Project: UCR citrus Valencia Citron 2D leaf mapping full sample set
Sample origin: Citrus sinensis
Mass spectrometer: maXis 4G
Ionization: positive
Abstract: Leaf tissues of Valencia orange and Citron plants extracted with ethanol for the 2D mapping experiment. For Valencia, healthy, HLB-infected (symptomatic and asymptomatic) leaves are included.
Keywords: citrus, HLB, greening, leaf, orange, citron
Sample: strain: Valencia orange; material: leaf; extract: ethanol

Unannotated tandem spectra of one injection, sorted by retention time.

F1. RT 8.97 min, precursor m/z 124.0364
124.0367:100 113.9593:7 105.0332:16

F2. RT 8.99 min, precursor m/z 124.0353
124.0351:100 115.9579:16 113.9617:18 113.0048:14 101.9568:26 84.0599:28

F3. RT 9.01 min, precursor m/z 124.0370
124.0878:100 124.0366:28 124.0090:5 123.9648:7 123.9518:6 123.0394:5

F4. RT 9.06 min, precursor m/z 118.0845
118.0861:100 76.9326:12

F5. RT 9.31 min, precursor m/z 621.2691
621.2721:100 550.2619:3 521.2515:6 519.2568:3 447.2259:4 433.2114:4 431.1873:3 421.2402:3 417.1703:3 405.1677:3

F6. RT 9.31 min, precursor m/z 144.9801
144.9795:15 133.9589:4 131.9577:20 123.9644:13 121.9647:100 114.9549:4 84.9572:10

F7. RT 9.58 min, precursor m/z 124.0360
124.0853:100 124.0620:8 124.0352:39 123.9615:7 123.9411:11

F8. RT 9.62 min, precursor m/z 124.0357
97.9547:100 82.9277:58

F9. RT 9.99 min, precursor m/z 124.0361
124.0374:100 115.9626:16 84.9589:16 84.0538:18 83.9234:8 82.9270:31

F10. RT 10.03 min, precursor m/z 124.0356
124.0347:100 115.9667:17 100.9369:18 82.9258:22

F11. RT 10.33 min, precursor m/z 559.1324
559.1295:100 557.0454:5 549.0876:6 532.9898:5 451.9531:8 299.0736:7 297.1302:5 195.9761:6 169.0878:7 117.9608:5

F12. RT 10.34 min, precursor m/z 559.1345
559.1318:100 554.3556:3 537.4957:4 532.5021:4 466.0906:4 415.3560:3 403.1917:3 371.1073:3 359.0704:3 357.0746:4

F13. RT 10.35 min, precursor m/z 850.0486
850.0527:15 809.0056:13 808.9095:17 808.0058:100 774.0567:17 675.9583:14 548.9295:11 441.9716:11 175.9871:12 145.0249:11

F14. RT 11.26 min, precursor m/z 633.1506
633.1482:100 372.1147:8 345.8594:7 301.0532:12 291.8736:7 266.9167:7 239.9093:6 228.0280:6 226.0599:8 123.0357:11

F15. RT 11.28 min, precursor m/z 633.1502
633.1491:100 629.3731:4 371.1016:9 357.0671:3 286.0113:3 281.0606:4 244.1264:3 226.0410:3 225.0609:6 204.0131:3

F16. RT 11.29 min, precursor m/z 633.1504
633.1496:100 570.4686:5 494.5002:5 373.1075:6 372.1117:5 299.0802:4 291.7421:8 286.0050:4 282.0662:5 209.0185:5

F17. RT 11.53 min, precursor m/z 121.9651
121.9640:100 80.9252:4

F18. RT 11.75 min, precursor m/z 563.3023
563.3019:100 535.2558:4 491.2497:4 461.2302:4 448.2213:3 447.2232:5 435.2546:3 433.2115:3 419.2133:3 405.2055:5

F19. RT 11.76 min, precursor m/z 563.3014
563.3008:100 535.3068:15 477.2253:14 447.2209:22 435.2599:23 434.2386:14 433.2513:20 433.2145:14 419.2244:22 405.2107:18

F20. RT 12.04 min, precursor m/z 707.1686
707.1737:100 705.4811:9 703.9338:9 619.6021:13 460.2939:9 371.0915:10 337.1185:8 299.0738:12 149.0437:8 84.0555:10

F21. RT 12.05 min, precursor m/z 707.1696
707.1711:100 705.2888:2 411.0507:3 373.1125:3 371.1040:3 355.0707:2 297.0921:3 224.0672:2 221.1654:2 168.0553:2

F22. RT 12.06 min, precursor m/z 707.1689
707.1672:100 703.0726:2 579.9783:2 525.3784:2 448.1058:2 431.0760:2 375.0853:2 373.0979:2 372.0977:2 357.0556:2

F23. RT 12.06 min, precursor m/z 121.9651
121.9650:100 119.2340:4 119.0004:10 103.9523:6

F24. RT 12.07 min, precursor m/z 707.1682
707.1730:100 699.9511:6 650.4688:6 447.1196:7 445.0364:7 401.1657:7 373.0952:13 284.9990:7 274.0964:7 225.0662:7

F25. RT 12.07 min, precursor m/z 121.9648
121.9648:100 94.0399:8

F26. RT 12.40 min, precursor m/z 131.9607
131.9594:26 123.9594:4 122.9697:6 121.9656:100 103.0529:10

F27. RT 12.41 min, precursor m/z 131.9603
125.9448:6 121.9656:100 121.9352:5 115.9618:7 98.9479:5

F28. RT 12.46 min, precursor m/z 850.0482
850.0413:25 808.9672:10 808.0052:100 792.2164:10 675.9738:24 480.0319:11 429.9514:14 253.9863:10 225.9272:10 201.9490:14

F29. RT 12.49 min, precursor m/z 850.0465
808.9968:20 808.0053:100 761.4325:11 737.4706:16 675.9799:12 564.6401:12 400.8828:11 281.0980:11 218.9930:12 214.0528:11

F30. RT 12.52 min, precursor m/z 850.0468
807.9935:100 675.9778:17 655.9730:13 543.9574:11 521.9528:10 469.9520:11 442.8420:10 363.9416:11 153.9877:12 80.9490:12
